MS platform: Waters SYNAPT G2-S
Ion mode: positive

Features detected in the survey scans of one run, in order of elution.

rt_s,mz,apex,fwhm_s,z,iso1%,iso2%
260,415.194,4.4e2,5,-,-,-
261,237.147,3.5e3,6,1,15,-
261,308.147,1.8e3,6,-,-,-
261,207.100,1.4e3,6,-,-,-
261,394.222,9.8e2,5,-,-,-
261,167.107,9.5e2,7,-,-,-
261,270.171,8.1e2,8,-,-,-
261,137.133,8.1e2,5,-,-,-
261,476.192,7.8e2,7,-,-,-
261,130.050,6.1e2,5,-,-,-
261,181.123,5.1e2,4,-,-,-
261,162.022,3.8e2,7,-,-,-
262,145.102,4.6e2,9,-,-,-
262,433.175,3.9e2,4,-,-,-
263,268.155,1.6e3,6,-,-,-
263,280.154,3.7e2,6,-,-,-
264,379.136,2.3e3,4,-,-,-
264,170.060,1.5e3,4,-,-,-
264,294.131,8.0e2,4,-,-,-
264,151.112,6.5e2,6,-,-,-
264,250.146,6.2e2,4,-,-,-
264,195.101,5.0e2,7,-,-,-
264,264.123,4.8e2,13,-,-,-
264,163.076,4.4e2,8,-,-,-
265,290.138,8.8e2,4,-,-,-
265,286.106,6.5e2,5,-,-,-
265,397.183,3.7e2,8,-,-,-
265,154.063,3.6e2,4,-,-,-
265,313.039,3.6e2,4,-,-,-
266,451.123,5.3e3,5,1,24,-
266,149.060,2.6e3,5,-,-,-
266,473.105,1.8e3,5,1,30,-
266,489.075,1.2e3,4,-,-,-
266,259.097,7.0e2,5,-,-,-
266,475.086,5.7e2,4,-,-,-
266,229.086,4.6e2,4,-,-,-
266,193.122,4.6e2,20,-,-,-
266,181.050,4.4e2,5,-,-,-
266,107.050,3.6e2,10,-,-,-
267,497.070,7.1e2,5,-,-,-
268,221.154,4.5e2,14,-,-,-
268,279.157,4.3e2,8,-,-,-
268,362.199,3.8e2,7,-,-,-
269,439.164,9.0e2,4,-,-,-
269,560.328,8.0e2,4,-,-,-
269,245.078,4.7e2,5,-,-,-
269,581.669,3.9e2,5,-,-,-
270,277.047,7.2e3,4,1,18,-
270,265.142,2.3e3,5,1,15,-
270,325.212,2.0e3,4,-,-,-
270,239.059,1.9e3,5,-,-,-
270,223.095,1.2e3,5,-,-,-
270,299.092,9.4e2,4,-,-,-
270,165.091,7.6e2,6,-,-,-
270,339.017,6.7e2,4,-,-,-
270,156.015,6.0e2,4,-,-,-
270,293.020,5.7e2,7,-,-,-
270,173.084,5.6e2,6,-,-,-
270,199.076,4.7e2,4,-,-,-
270,413.266,4.6e2,17,-,-,-
270,227.071,4.6e2,4,-,-,-
270,311.146,4.2e2,5,-,-,-
270,152.062,3.5e2,4,-,-,-
271,412.142,6.5e3,5,1,21,8
271,390.122,2.8e3,5,1,21,8
271,364.140,1.9e3,6,1,16,-
271,458.202,1.9e3,5,-,-,-
271,188.107,1.1e3,5,-,-,-
271,236.110,9.3e2,6,1,25,-
271,396.111,9.0e2,4,-,-,-
271,463.157,7.9e2,4,-,-,-
271,247.133,7.4e2,8,-,-,-
271,299.127,7.3e2,5,-,-,-
271,322.127,6.9e2,4,-,-,-
271,321.169,5.7e2,14,-,-,-
271,434.124,5.0e2,5,1,44,-
271,147.011,5.0e2,4,-,-,-
271,151.076,4.4e2,8,-,-,-
271,281.117,4.2e2,7,-,-,-
271,263.163,4.1e2,6,-,-,-
271,720.914,4.0e2,5,-,-,-
272,197.063,1.5e3,5,-,-,-
272,372.237,1.4e3,5,-,-,-
272,395.078,1.2e3,5,-,-,-
272,123.045,8.9e2,6,-,-,-
272,163.039,7.2e2,7,-,-,-
272,121.065,6.6e2,5,-,-,-
272,433.127,6.0e2,5,-,-,-
272,304.114,4.4e2,7,-,-,-
272,360.146,4.2e2,13,-,-,-
272,411.042,3.7e2,5,-,-,-
274,267.157,6.4e2,9,-,-,-
274,113.964,5.2e2,27,-,-,-
274,594.337,3.5e2,13,-,-,-
275,195.101,5.1e2,6,-,-,-
275,214.919,3.7e2,11,-,-,-
276,353.066,1.0e3,5,-,-,-
276,363.137,5.6e2,4,-,-,-
276,194.118,4.7e2,8,-,-,-
276,345.189,3.5e2,24,-,-,-
